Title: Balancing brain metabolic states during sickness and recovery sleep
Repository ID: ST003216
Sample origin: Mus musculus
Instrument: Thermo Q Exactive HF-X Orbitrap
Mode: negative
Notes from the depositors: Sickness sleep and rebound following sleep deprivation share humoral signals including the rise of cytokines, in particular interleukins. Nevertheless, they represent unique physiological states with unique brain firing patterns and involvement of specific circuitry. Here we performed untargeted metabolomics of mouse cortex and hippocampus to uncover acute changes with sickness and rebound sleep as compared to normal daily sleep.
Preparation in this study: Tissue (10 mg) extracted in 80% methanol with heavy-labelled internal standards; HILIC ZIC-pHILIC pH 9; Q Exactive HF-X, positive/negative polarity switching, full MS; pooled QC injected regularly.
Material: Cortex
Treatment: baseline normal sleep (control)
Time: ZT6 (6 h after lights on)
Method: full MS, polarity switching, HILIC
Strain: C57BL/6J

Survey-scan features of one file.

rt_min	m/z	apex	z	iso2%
1.49	344.280	1.1e6	-	-
1.49	792.540	9.5e5	-	-
1.49	794.556	9.0e5	1	-
1.49	255.225	8.8e5	-	-
1.49	699.497	8.0e5	-	-
1.49	329.269	7.1e5	1	-
1.49	723.596	6.0e5	1	-
1.49	284.227	5.9e5	-	-
1.49	255.265	5.3e5	-	-
1.49	284.305	5.2e5	-	-
1.49	403.306	4.9e5	-	-
1.49	141.092	4.7e5	-	-
1.49	125.097	3.5e5	-	-
1.49	373.296	3.1e5	-	-
1.49	373.259	3.1e5	-	-
1.49	191.071	3.0e5	-	-
1.49	163.076	2.9e5	-	-
1.49	213.092	2.9e5	-	-
1.51	70.817	4.5e6	-	-
1.51	296.259	4.2e6	1	-
1.51	283.273	3.7e6	-	-
1.51	133.066	3.6e6	1	-
1.51	283.300	2.6e6	1	-
1.51	205.160	1.6e6	1	-
1.51	70.572	9.5e5	-	-
1.51	285.126	9.5e5	-	-
1.51	145.050	8.5e5	-	-
1.51	868.572	7.3e5	1	-
1.51	619.289	5.9e5	1	-
1.51	848.603	5.2e5	1	-
1.51	419.257	5.2e5	-	-
1.51	255.267	4.9e5	-	-
1.51	385.178	4.6e5	-	-
1.51	255.239	4.5e5	-	-
1.51	871.590	3.9e5	-	-
1.51	281.881	3.9e5	-	-
1.51	249.150	3.6e5	-	-
1.53	283.225	2.9e6	1	-
1.53	298.275	2.0e6	-	-
1.53	186.113	1.3e6	-	-
1.53	97.029	1.3e6	-	-
1.53	70.571	1.2e6	-	-
1.53	314.270	1.1e6	1	-
1.53	219.102	9.2e5	-	-
1.53	189.092	7.5e5	-	-
1.53	209.118	7.2e5	-	-
1.53	255.226	7.2e5	-	-
1.53	283.235	7.1e5	-	-
1.53	255.198	5.1e5	-	-
1.53	284.657	4.4e5	-	-
1.53	395.243	4.2e5	-	-
1.53	393.277	4.1e5	-	-
1.53	417.322	3.8e5	-	-
1.53	227.129	3.2e5	-	-
1.53	268.228	3.0e5	-	-
1.53	355.168	2.9e5	-	-
1.55	182.964	4.5e6	1	32
1.55	121.029	4.2e6	-	-
1.55	280.265	1.3e6	-	-
1.55	457.187	1.1e6	1	-
1.55	299.259	8.6e5	1	-
1.55	326.270	8.3e5	-	-
1.55	283.292	6.0e5	-	-
1.55	791.593	4.6e5	-	-
1.55	482.216	4.2e5	-	-
1.55	793.544	3.0e5	-	-
1.55	261.150	3.0e5	-	-
1.55	255.244	2.9e5	-	-
1.55	243.171	2.8e5	-	-
1.57	83.025	1.1e6	-	-
1.57	109.041	9.1e5	-	-
1.57	789.577	5.6e5	-	-
1.57	91.030	4.7e5	-	-
1.57	193.123	4.1e5	-	-
1.57	145.087	3.9e5	-	-
1.57	700.502	3.6e5	-	-
1.57	145.052	3.6e5	-	-
1.57	132.057	3.5e5	-	-
1.57	268.264	3.5e5	-	-
1.57	310.311	3.5e5	-	-
1.57	310.238	3.3e5	-	-
1.57	892.571	3.1e5	-	-
1.57	642.487	2.9e5	1	-
1.57	120.056	2.8e5	-	-
1.58	155.108	7.8e5	-	-
1.60	312.254	7.9e5	-	-
1.60	175.097	5.3e5	-	-
1.60	153.092	3.8e5	-	-
1.62	524.278	4.6e6	1	6
1.62	215.110	1.2e6	2	-
1.62	226.181	1.0e6	-	-
1.62	464.314	8.1e5	1	-
1.62	528.309	8.0e5	1	-
1.62	185.028	7.8e5	-	-
1.62	241.108	4.1e5	-	-
1.62	193.087	3.4e5	-	-
1.62	790.580	3.2e5	-	-
1.62	139.076	2.9e5	-	-
1.62	211.134	2.9e5	-	-
1.62	212.165	2.8e5	-	-
1.64	112.985	2.7e6	-	-
1.64	214.054	1.3e6	-	-
1.64	112.051	1.0e6	-	-
1.64	431.228	8.0e5	1	-
1.64	241.085	7.0e5	-	-
1.64	167.071	5.6e5	-	-
1.64	127.040	4.6e5	-	-
1.64	163.113	4.0e5	-	-
1.64	109.029	3.6e5	-	-
1.64	221.118	3.3e5	-	-
1.64	170.064	3.2e5	-	-
1.66	93.034	4.0e6	-	-
1.66	500.278	2.7e6	1	6
1.66	478.294	2.5e6	1	-
1.66	73.029	2.4e6	-	-
1.66	480.309	2.1e6	1	-
1.66	462.299	1.8e6	1	-
1.66	171.103	1.4e6	1	-
1.66	228.160	6.1e5	-	-
1.66	71.014	4.9e5	-	-
1.66	225.113	3.7e5	-	-
1.68	436.283	1.1e6	1	-
1.68	283.305	5.6e5	-	-
1.68	311.654	3.0e5	2	-
1.70	452.278	1.7e6	1	-
1.70	213.964	1.4e6	-	-
1.70	282.277	8.0e5	-	-
1.70	300.158	7.0e5	2	-
1.70	99.045	5.5e5	-	-
1.71	300.181	2.4e6	1	-
1.71	199.769	7.2e5	3	-
1.71	357.203	6.6e5	-	-
1.71	113.061	5.7e5	-	-
1.71	139.040	5.7e5	-	-
1.71	155.071	4.2e5	-	-
1.71	172.991	3.2e5	-	-
1.71	99.009	2.9e5	-	-
1.73	149.061	4.9e5	-	-
1.73	341.019	4.4e5	-	-
1.73	403.020	4.2e5	-	-
1.73	522.356	4.0e5	-	-
1.73	239.092	3.4e5	-	-
1.73	123.045	3.4e5	-	-
1.73	137.024	3.4e5	-	-
1.75	138.019	3.7e6	-	-
1.75	582.341	3.3e6	1	-
1.75	129.092	2.8e6	-	-
1.75	174.041	2.6e6	-	-
1.75	584.357	2.3e6	1	7
1.75	437.267	1.9e6	1	-
1.75	157.087	1.0e6	-	-
1.75	254.116	9.3e5	-	-
1.75	171.012	8.3e5	-	-
1.75	208.103	8.0e5	-	-
1.75	463.283	7.3e5	-	-
1.75	461.267	7.3e5	-	-
1.75	483.116	7.1e5	1	-
1.75	170.119	5.1e5	-	-
1.75	604.326	4.5e5	-	-
1.75	417.213	4.0e5	-	-
1.75	520.341	3.9e5	-	-
1.75	490.294	3.5e5	-	-
1.75	248.080	3.2e5	-	-
1.75	457.236	2.9e5	-	-
1.77	219.175	3.4e6	-	-
1.77	494.325	2.0e6	1	-
1.77	464.278	1.1e6	-	-
1.77	131.071	8.0e5	-	-
1.77	214.145	6.2e5	-	-
1.77	180.019	4.9e5	-	-
1.77	468.249	4.9e5	-	-
1.77	127.076	4.6e5	-	-
1.77	206.082	3.3e5	-	-
1.77	153.056	3.0e5	-	-
1.79	237.124	3.6e6	-	-
1.79	135.045	9.6e5	-	-
1.79	195.098	8.3e5	-	-
1.79	293.150	8.0e5	-	-
1.79	185.082	7.2e5	-	-
1.79	111.045	5.2e5	-	-
1.79	152.996	4.3e5	-	-
1.79	157.050	3.5e5	-	-
1.79	107.050	3.4e5	-	-
1.79	125.061	3.4e5	-	-
1.79	236.106	3.3e5	-	-
1.79	165.056	3.2e5	-	-
1.81	85.029	3.9e6	-	-
1.81	190.145	3.8e6	-	-
1.81	73.029	2.7e6	-	-
1.81	152.535	1.8e6	-	-
1.81	115.040	1.7e6	-	-
1.81	186.113	1.7e6	-	-
1.81	103.040	1.4e6	-	-
1.81	306.076	1.3e6	-	-
1.81	123.022	1.1e6	-	-
1.81	143.071	8.0e5	-	-
1.81	201.113	7.5e5	-	-
1.81	170.082	6.9e5	-	-
1.81	297.134	6.2e5	-	-
1.81	143.035	6.2e5	-	-
1.81	173.045	5.7e5	-	-
1.81	156.067	5.5e5	-	-
1.81	215.092	4.8e5	-	-
1.81	159.103	4.3e5	-	-
1.81	159.066	4.2e5	-	-
1.81	137.036	3.6e5	-	-
1.81	201.077	3.5e5	-	-
1.81	226.108	3.4e5	-	-
1.81	245.103	3.2e5	-	-
1.81	257.103	2.9e5	-	-
1.81	231.087	2.9e5	-	-
1.83	107.036	2.8e6	-	-
1.83	106.041	2.8e6	-	-
1.83	123.056	1.3e6	-	-
1.83	132.057	1.2e6	-	-
1.83	78.959	1.1e6	-	-
1.83	121.052	9.2e5	-	-
1.83	163.062	8.7e5	-	-
1.83	109.041	6.6e5	-	-
1.83	244.119	6.5e5	-	-
1.83	148.052	6.1e5	-	-
1.83	202.039	4.4e5	-	-
1.83	136.051	4.3e5	-	-
1.83	134.036	4.2e5	-	-
1.83	133.992	3.6e5	-	-
1.83	130.051	3.2e5	-	-
1.83	120.057	3.0e5	-	-
1.84	187.097	7.8e5	-	-
1.84	87.009	5.6e5	-	-
1.84	146.046	3.0e5	-	-
1.86	169.098	3.6e6	1	-
1.86	96.969	2.3e6	-	-
1.86	188.093	2.1e6	1	-
1.86	170.997	1.2e6	-	-
1.86	102.056	1.0e6	-	-
1.86	237.091	6.7e5	-	-
1.86	86.975	5.6e5	-	-
1.86	147.030	4.6e5	-	-
1.86	116.928	4.0e5	-	-
1.86	139.016	3.3e5	-	-
1.88	93.034	4.0e6	-	-
1.88	123.022	3.8e6	1	-
1.88	156.946	1.3e6	-	-
1.88	167.057	9.2e5	-	-
1.88	242.103	6.3e5	1	-
1.88	140.072	4.6e5	-	-
1.88	189.077	3.9e5	-	-
1.90	75.008	2.4e6	-	-
1.90	171.066	7.5e5	1	-
1.90	234.923	5.1e5	-	-
1.92	168.050	7.0e5	-	-
1.92	377.142	3.6e5	-	-
1.94	121.029	4.2e6	-	-
1.96	75.003	2.3e6	-	-
1.96	75.013	9.2e5	-	-
1.99	93.034	4.4e6	-	-
1.99	143.107	3.2e6	-	-
2.03	138.019	3.8e6	-	-
2.05	87.045	3.3e6	-	-
2.09	89.024	4.0e6	-	-
2.11	143.107	3.4e6	-	-
2.16	121.029	4.4e6	-	-
2.20	87.045	3.2e6	-	-
2.20	123.902	4.1e5	-	-
2.22	75.013	2.2e6	-	-
2.22	74.997	1.1e6	-	-
2.24	105.936	4.2e5	-	-
2.26	93.034	4.4e6	-	-
2.26	138.019	3.8e6	-	-
2.26	76.988	3.4e5	-	-
2.27	219.175	4.1e6	-	-
2.27	143.108	3.8e6	-	-
2.27	87.045	3.5e6	-	-
2.27	106.041	2.2e6	-	-
2.29	73.029	2.7e6	-	-
2.33	129.092	3.0e6	-	-
2.33	150.004	3.2e5	-	-
2.35	84.009	2.2e6	-	-
2.35	121.041	1.6e6	-	-
2.35	75.005	1.4e6	-	-
2.35	91.030	3.4e5	-	-
2.35	108.996	3.2e5	-	-
2.37	179.011	1.1e6	-	-
2.37	75.021	7.8e5	-	-
2.37	154.087	4.2e5	-	-
2.39	109.041	8.2e5	-	-
2.39	107.036	8.1e5	-	-
2.39	132.056	7.2e5	-	-
2.39	145.052	5.4e5	-	-
2.39	120.056	4.7e5	-	-
2.39	133.052	4.2e5	-	-
2.39	118.041	3.9e5	-	-
2.39	130.041	3.5e5	-	-
2.39	136.051	3.0e5	-	-
2.39	147.067	2.8e5	-	-
2.40	135.971	4.0e5	-	-
2.46	121.029	4.5e6	-	-
2.46	143.108	3.7e6	-	-
2.46	171.139	1.6e6	-	-
2.48	75.014	4.5e6	1	94
2.48	75.003	4.4e6	-	-
2.50	106.041	3.7e6	-	-
2.52	87.045	4.0e6	-	-
2.52	138.019	3.4e6	-	-
2.52	166.993	1.2e6	-	-
2.54	129.092	2.8e6	-	-
2.55	101.061	4.6e6	-	-
2.55	109.041	2.0e6	-	-
2.55	91.030	2.0e6	-	-
2.55	120.057	1.3e6	-	-
2.55	147.067	6.4e5	-	-
2.55	171.068	4.8e5	-	-
2.61	255.233	4.5e6	-	-
2.61	83.025	2.2e6	-	-
2.61	115.004	6.5e5	-	-
2.63	115.921	3.6e5	-	-
2.65	82.041	2.0e6	-	-
2.65	133.052	1.9e6	-	-
2.65	154.087	1.0e6	1	-
2.67	145.052	2.5e6	-	-
2.67	107.044	2.5e6	-	-
2.67	130.041	2.1e6	-	-
2.67	131.036	1.6e6	-	-
2.67	118.041	1.4e6	-	-
2.67	147.067	1.1e6	-	-
2.67	157.052	1.0e6	-	-
2.67	173.083	7.2e5	-	-
2.67	116.025	5.1e5	-	-
2.67	130.944	4.0e5	-	-
2.67	134.060	3.5e5	-	-
2.67	173.047	3.4e5	-	-
2.67	106.050	3.2e5	-	-
2.69	101.061	4.6e6	-	-
2.69	157.123	4.1e6	-	-
2.69	75.014	2.0e6	-	-
2.69	100.040	4.2e5	-	-
2.70	73.029	2.5e6	1	-
2.70	117.056	2.1e6	1	-
2.70	241.072	5.9e5	2	-
2.70	253.217	4.7e5	-	-
2.72	135.945	1.8e6	-	-
2.72	75.004	9.5e5	-	-
2.74	133.052	2.5e6	1	14
2.74	524.278	7.2e5	1	-
2.74	204.033	4.7e5	-	-
2.74	93.009	4.7e5	-	-
2.74	112.999	3.1e5	-	-
2.76	112.985	1.3e6	-	-
2.76	75.014	9.3e5	-	-
2.76	500.278	7.1e5	1	-
2.76	478.294	6.8e5	-	-
2.76	462.299	4.3e5	1	-
2.78	121.029	4.7e6	-	-
2.78	93.035	4.1e6	-	-
2.78	145.052	4.1e6	1	5
2.78	87.045	3.7e6	-	-
2.78	76.012	3.7e6	-	-
2.78	92.025	3.4e6	-	-
2.78	82.041	3.0e6	-	-
2.78	130.041	3.0e6	-	-
2.78	105.046	2.8e6	1	-
2.78	121.052	2.8e6	-	-
2.78	131.036	2.5e6	-	-
2.78	147.068	2.5e6	-	-
2.78	129.092	2.4e6	-	-
2.78	118.041	2.4e6	-	-
2.78	163.062	2.3e6	-	-
2.78	148.052	2.2e6	-	-
2.78	136.051	2.1e6	-	-
2.78	186.078	2.1e6	-	-
2.78	159.068	2.0e6	-	-
2.78	171.068	1.9e6	-	-
2.78	157.052	1.8e6	-	-
2.78	134.036	1.8e6	-	-
2.78	75.003	1.8e6	-	-
2.78	150.067	1.6e6	-	-
2.78	172.063	1.5e6	-	-
2.78	110.036	1.5e6	-	-
2.78	124.051	1.3e6	-	-
2.78	81.046	1.2e6	-	-
2.78	111.056	1.2e6	-	-
2.78	87.009	1.2e6	-	-
2.78	107.025	1.2e6	-	-
2.78	77.013	1.1e6	-	-
2.78	213.089	1.1e6	-	-
2.78	146.072	1.1e6	-	-
2.78	108.057	1.1e6	-	-
2.78	198.078	1.0e6	-	-
2.78	177.078	1.0e6	-	-
2.78	144.057	1.0e6	-	-
2.78	173.083	1.0e6	-	-
2.78	162.067	9.7e5	-	-
2.78	161.083	9.6e5	-	-
2.78	116.025	9.2e5	-	-
2.78	175.062	8.7e5	-	-
2.78	82.030	8.5e5	-	-
2.78	134.072	8.5e5	-	-
2.78	99.020	8.3e5	-	-
2.78	97.041	8.2e5	-	-
2.78	162.078	7.9e5	-	-
